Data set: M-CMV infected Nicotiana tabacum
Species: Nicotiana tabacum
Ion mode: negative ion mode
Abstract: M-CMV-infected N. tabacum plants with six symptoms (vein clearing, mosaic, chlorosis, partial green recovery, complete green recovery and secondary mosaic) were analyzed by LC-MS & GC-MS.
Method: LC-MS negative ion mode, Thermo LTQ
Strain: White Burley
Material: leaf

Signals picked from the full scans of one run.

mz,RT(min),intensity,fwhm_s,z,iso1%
556.0,0.67,3.4e3,2,-,-
302.2,0.67,3.4e3,3,-,-
532.8,0.67,3.3e3,3,-,-
408.0,0.67,3.3e3,4,-,-
510.9,0.67,3.2e3,5,-,-
543.0,0.67,3.2e3,4,-,-
508.8,0.67,3.2e3,3,-,-
432.9,0.67,3.2e3,4,-,-
288.1,0.67,3.1e3,4,-,-
741.0,0.67,3.0e3,3,-,-
470.0,0.67,3.0e3,3,-,-
921.5,0.67,3.0e3,3,-,-
635.9,0.67,2.8e3,4,-,-
591.0,0.67,2.8e3,4,-,-
415.0,0.67,2.7e3,5,-,-
590.0,0.67,2.7e3,5,-,-
505.9,0.67,2.7e3,5,-,-
515.9,0.67,2.6e3,5,-,-
689.0,0.67,2.3e3,3,-,-
465.0,0.67,2.3e3,5,-,-
756.8,0.67,2.2e3,4,-,-
910.1,0.67,2.1e3,3,-,-
780.2,0.67,2.0e3,2,-,-
657.0,0.67,1.9e3,4,-,-
651.9,0.67,1.9e3,6,-,-
800.6,0.67,1.7e3,4,-,-
284.0,0.68,6.9e3,5,-,-
403.0,0.68,6.5e3,4,-,-
349.0,0.68,6.4e3,3,-,-
356.0,0.68,6.1e3,2,-,-
557.0,0.68,5.9e3,2,1,37
369.0,0.68,5.6e3,4,-,-
336.0,0.68,5.3e3,4,-,-
588.0,0.68,5.0e3,2,-,-
549.1,0.68,4.4e3,2,-,-
406.0,0.68,4.1e3,5,-,-
595.1,0.68,3.8e3,2,1,54
541.9,0.68,3.6e3,3,-,-
459.1,0.68,3.5e3,3,-,-
500.0,0.68,3.4e3,5,-,-
